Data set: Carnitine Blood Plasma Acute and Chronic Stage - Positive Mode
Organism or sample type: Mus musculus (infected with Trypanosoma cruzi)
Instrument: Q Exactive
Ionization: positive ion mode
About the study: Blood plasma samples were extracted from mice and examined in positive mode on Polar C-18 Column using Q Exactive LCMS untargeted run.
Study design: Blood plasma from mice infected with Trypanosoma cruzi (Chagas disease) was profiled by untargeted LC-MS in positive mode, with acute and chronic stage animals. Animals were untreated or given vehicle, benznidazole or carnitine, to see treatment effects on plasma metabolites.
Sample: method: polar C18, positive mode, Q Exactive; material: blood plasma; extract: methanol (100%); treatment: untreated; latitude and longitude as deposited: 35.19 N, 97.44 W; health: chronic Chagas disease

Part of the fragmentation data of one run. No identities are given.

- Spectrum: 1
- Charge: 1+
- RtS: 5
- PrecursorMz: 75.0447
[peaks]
57.0342; 100
72.1912; 4
75.0447; 97
END

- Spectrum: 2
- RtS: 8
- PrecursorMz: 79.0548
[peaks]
50.0160; 1
51.0237; 6
53.0394; 26
63.9985; 2
71.3245; 3
77.0390; 9
79.0548; 100
END

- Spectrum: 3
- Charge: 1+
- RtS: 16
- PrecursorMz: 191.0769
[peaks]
62.9824; 13
84.0812; 6
122.9243; 3
130.0866; 2
173.0298; 48
191.0766; 100
END

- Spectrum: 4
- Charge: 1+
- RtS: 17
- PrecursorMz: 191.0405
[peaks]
62.9824; 4
84.0814; 1
173.0298; 16
191.0403; 100
END

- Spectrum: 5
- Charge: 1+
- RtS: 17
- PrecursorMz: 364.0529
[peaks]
62.9824; 10
80.9483; 7
90.9772; 8
104.1074; 20
120.0032; 14
132.0393; 12
134.0186; 13
143.0316; 18
160.0344; 6
169.9857; 59
176.0291; 100
180.0028; 7
221.0185; 6
243.9440; 6
244.0798; 8
280.0916; 9
295.9314; 7
296.0688; 49
END

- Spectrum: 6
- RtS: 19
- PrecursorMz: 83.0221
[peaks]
55.0550; 100
70.9926; 28
70.9959; 94
71.0298; 29
END

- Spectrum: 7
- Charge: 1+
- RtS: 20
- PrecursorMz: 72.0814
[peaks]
53.0394; 5
55.0550; 100
56.0502; 5
57.0580; 27
72.0814; 73
END

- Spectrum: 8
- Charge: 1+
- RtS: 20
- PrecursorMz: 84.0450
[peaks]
56.0502; 22
84.0449; 100
END

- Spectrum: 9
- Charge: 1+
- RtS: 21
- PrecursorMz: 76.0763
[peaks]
58.0295; 15
58.0659; 100
59.0737; 80
76.0763; 48
END

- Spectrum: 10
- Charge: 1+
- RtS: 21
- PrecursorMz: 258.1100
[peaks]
60.0815; 8
86.0969; 17
104.1073; 100
124.9999; 22
184.0733; 10
258.1098; 27
END

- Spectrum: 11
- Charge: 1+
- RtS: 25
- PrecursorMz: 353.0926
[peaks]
62.9824; 16
80.9483; 7
87.9775; 6
116.9926; 10
135.0030; 6
158.0190; 10
171.0503; 5
191.0401; 13
191.0776; 9
215.0405; 5
232.9974; 5
233.0507; 100
233.0860; 34
234.9811; 23
353.0929; 15
END

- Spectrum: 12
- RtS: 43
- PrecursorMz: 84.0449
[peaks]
56.0502; 19
84.0449; 100
END

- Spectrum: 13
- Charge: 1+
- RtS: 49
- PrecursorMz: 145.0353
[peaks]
71.0498; 4
78.9977; 5
84.9602; 6
97.0081; 12
99.0444; 11
121.9663; 9
122.0194; 100
END

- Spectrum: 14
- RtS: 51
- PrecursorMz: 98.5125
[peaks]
56.9655; 19
70.0658; 4
71.0498; 5
72.9377; 11
77.9993; 13
87.0045; 100
90.9482; 6
96.0097; 10
END

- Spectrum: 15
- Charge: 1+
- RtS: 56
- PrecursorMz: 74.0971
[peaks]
56.0502; 25
57.0342; 9
57.0706; 11
74.0970; 100
END

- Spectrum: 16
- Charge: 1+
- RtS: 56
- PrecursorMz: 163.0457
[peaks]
73.0290; 5
80.9456; 37
84.9603; 6
98.9559; 11
98.9757; 7
116.9664; 62
139.9822; 100
140.0298; 27
163.0465; 11
END

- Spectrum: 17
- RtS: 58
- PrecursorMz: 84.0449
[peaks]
56.0502; 18
84.0449; 100
END

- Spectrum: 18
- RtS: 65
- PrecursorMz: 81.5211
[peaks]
56.9655; 100
79.0548; 12
END

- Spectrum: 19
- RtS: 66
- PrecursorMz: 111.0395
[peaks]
88.0047; 100
97.0099; 59
END

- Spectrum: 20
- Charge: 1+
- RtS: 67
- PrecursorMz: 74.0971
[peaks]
56.0502; 25
57.0342; 9
57.0706; 12
74.0970; 100
END

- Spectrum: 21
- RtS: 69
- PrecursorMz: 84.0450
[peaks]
56.0502; 18
84.0449; 100
END

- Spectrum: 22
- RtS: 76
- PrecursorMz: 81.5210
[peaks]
56.9655; 100
79.0548; 10
END

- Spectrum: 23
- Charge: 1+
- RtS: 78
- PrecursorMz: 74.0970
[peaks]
56.0502; 24
57.0342; 8
57.0706; 12
74.0970; 100
END

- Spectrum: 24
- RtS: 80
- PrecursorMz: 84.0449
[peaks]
56.0502; 18
84.0449; 100
END

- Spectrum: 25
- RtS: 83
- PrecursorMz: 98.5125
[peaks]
56.9655; 28
70.0658; 4
71.0498; 6
72.9377; 13
77.9993; 13
87.0045; 100
90.9481; 7
96.0097; 13
END

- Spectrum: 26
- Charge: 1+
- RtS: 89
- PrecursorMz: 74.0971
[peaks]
56.0502; 23
57.0342; 8
57.0706; 12
74.0970; 100
END

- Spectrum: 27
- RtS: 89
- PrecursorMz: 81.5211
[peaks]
56.9655; 100
79.0548; 10
END

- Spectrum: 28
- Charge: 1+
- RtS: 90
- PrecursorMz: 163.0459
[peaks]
80.9456; 37
84.9603; 5
98.9560; 12
98.9758; 5
116.9664; 63
139.9822; 100
140.0298; 22
163.0470; 7
END

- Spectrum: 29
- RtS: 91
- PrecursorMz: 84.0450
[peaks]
56.0502; 18
84.0449; 100
END

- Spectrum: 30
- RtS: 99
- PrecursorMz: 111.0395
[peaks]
56.9656; 5
83.0608; 4
88.0047; 100
97.0099; 64
END

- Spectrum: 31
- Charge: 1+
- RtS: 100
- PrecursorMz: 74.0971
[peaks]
56.0503; 22
57.0343; 8
57.0706; 13
74.0970; 100
END

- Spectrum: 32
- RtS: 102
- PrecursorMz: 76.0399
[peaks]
58.0295; 35
58.0659; 18
76.0399; 100
END

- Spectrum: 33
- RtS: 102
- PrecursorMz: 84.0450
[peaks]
56.0502; 18
84.0449; 100
END

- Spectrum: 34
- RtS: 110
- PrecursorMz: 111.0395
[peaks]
56.9655; 5
88.0047; 100
97.0099; 56
END

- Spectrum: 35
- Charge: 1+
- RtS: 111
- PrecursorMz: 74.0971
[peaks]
56.0502; 20
57.0343; 8
57.0706; 13
74.0970; 100
END

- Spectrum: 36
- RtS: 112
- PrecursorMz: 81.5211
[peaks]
56.9655; 100
79.0548; 7
END

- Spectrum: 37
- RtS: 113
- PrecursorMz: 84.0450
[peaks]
56.0502; 19
84.0449; 100
END

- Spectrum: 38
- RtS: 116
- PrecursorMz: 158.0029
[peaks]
78.9976; 25
97.0080; 65
106.9922; 66
111.9686; 4
112.0760; 5
125.0026; 100
END

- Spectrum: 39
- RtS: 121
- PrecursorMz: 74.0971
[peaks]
56.0502; 20
57.0342; 7
57.0706; 13
70.4530; 1
74.0970; 100
END

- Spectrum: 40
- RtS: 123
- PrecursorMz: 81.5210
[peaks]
56.9655; 100
79.0547; 9
END

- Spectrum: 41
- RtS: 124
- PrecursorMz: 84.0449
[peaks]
56.0502; 19
84.0449; 100
END

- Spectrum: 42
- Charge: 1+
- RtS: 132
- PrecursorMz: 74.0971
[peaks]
56.0502; 21
57.0342; 8
57.0706; 13
74.0970; 100
END

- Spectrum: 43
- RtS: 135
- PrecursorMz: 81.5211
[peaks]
56.9655; 100
79.0184; 5
79.0548; 9
END

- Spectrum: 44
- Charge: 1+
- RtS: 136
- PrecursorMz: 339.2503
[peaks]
257.8806; 6
259.8900; 4
275.8891; 11
276.8956; 3
287.8900; 5
297.8758; 6
315.8887; 25
315.9203; 4
320.8997; 6
339.2502; 100
END

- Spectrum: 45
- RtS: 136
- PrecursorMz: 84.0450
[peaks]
56.0502; 19
84.0449; 100
END

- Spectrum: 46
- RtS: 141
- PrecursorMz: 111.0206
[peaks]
56.9655; 5
88.0047; 100
97.0099; 55
END

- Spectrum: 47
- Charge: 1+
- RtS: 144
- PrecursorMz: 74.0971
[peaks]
56.0502; 21
57.0342; 6
57.0706; 13
74.0970; 100
END

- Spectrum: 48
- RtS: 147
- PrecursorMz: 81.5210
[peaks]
56.9655; 100
79.0184; 5
79.0547; 10
END

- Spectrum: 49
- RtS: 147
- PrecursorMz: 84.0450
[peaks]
56.0502; 19
84.0449; 100
END

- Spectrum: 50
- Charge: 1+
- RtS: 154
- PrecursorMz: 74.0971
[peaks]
56.0502; 17
57.0342; 7
57.0706; 12
74.0970; 100
END

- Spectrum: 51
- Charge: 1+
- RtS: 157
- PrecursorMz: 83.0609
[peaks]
55.0549; 25
71.0297; 26
83.0609; 100
END
